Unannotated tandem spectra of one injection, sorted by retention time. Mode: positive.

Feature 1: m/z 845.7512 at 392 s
mz[110.072]=20; mz[120.079]=25; mz[129.102]=100; mz[136.074]=60; mz[159.089]=37; mz[169.132]=20; mz[183.150]=23; mz[216.129]=33; mz[313.188]=23; mz[786.773]=23

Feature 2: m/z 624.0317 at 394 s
mz[393.969]=3; mz[455.986]=3; mz[475.991]=4; mz[477.989]=5; mz[540.005]=13; mz[558.016]=4; mz[622.028]=100; mz[624.033]=3

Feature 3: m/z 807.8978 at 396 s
mz[110.071]=90; mz[120.078]=100; mz[129.101]=80; mz[136.076]=98; mz[159.092]=95; mz[169.095]=58; mz[171.111]=45; mz[173.125]=81; mz[241.136]=46; mz[282.107]=48

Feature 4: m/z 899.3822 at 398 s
mz[120.079]=68; mz[129.101]=100; mz[136.075]=35; mz[141.103]=36; mz[159.091]=32; mz[201.123]=30; mz[215.135]=35; mz[226.116]=28; mz[235.108]=33; mz[299.163]=32

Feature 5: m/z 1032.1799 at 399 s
mz[120.081]=100; mz[129.100]=42; mz[136.072]=38; mz[159.089]=47; mz[199.115]=38; mz[221.129]=41; mz[243.133]=42; mz[249.128]=32; mz[341.185]=38; mz[458.184]=37

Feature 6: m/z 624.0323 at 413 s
mz[393.970]=3; mz[415.971]=3; mz[455.987]=3; mz[475.993]=4; mz[477.989]=5; mz[540.005]=13; mz[541.009]=2; mz[558.014]=5; mz[622.028]=100; mz[624.032]=3

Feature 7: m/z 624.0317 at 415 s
mz[393.969]=4; mz[413.975]=2; mz[415.971]=2; mz[455.986]=3; mz[475.992]=3; mz[477.988]=6; mz[540.004]=13; mz[558.016]=4; mz[622.028]=100; mz[624.031]=3

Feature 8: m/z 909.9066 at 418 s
mz[110.070]=54; mz[120.080]=81; mz[129.102]=66; mz[136.074]=100; mz[157.104]=36; mz[159.094]=34; mz[169.097]=37; mz[173.095]=35; mz[197.129]=39; mz[251.149]=39

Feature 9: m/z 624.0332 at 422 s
mz[393.970]=3; mz[415.970]=2; mz[455.986]=2; mz[475.992]=3; mz[477.988]=4; mz[540.004]=12; mz[558.016]=5; mz[622.028]=100; mz[624.031]=3

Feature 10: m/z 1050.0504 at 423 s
mz[120.080]=53; mz[129.102]=31; mz[136.076]=39; mz[201.123]=27; mz[227.101]=33; mz[244.092]=100; mz[246.108]=37; mz[357.141]=63; mz[470.223]=39; mz[571.269]=29

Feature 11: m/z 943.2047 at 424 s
mz[120.079]=51; mz[121.083]=36; mz[129.101]=100; mz[136.074]=83; mz[159.091]=46; mz[173.128]=27; mz[187.144]=28; mz[199.105]=28; mz[297.144]=29; mz[398.215]=30

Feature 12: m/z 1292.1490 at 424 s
mz[120.081]=34; mz[129.101]=25; mz[133.061]=29; mz[215.101]=37; mz[216.097]=28; mz[242.152]=26; mz[244.092]=100; mz[246.103]=41; mz[357.141]=92; mz[470.230]=35

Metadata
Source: Mus musculus
Acquired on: maXis
Preparation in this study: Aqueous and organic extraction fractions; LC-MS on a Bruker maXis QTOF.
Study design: Control mouse dataset with aqueous (A) and organic (B) extraction fractions of numbered samples, plus chow, stool, control and QC samples. Runs are triplicate injections of each sample.
Run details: extract: aqueous
Data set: Mouse dataset
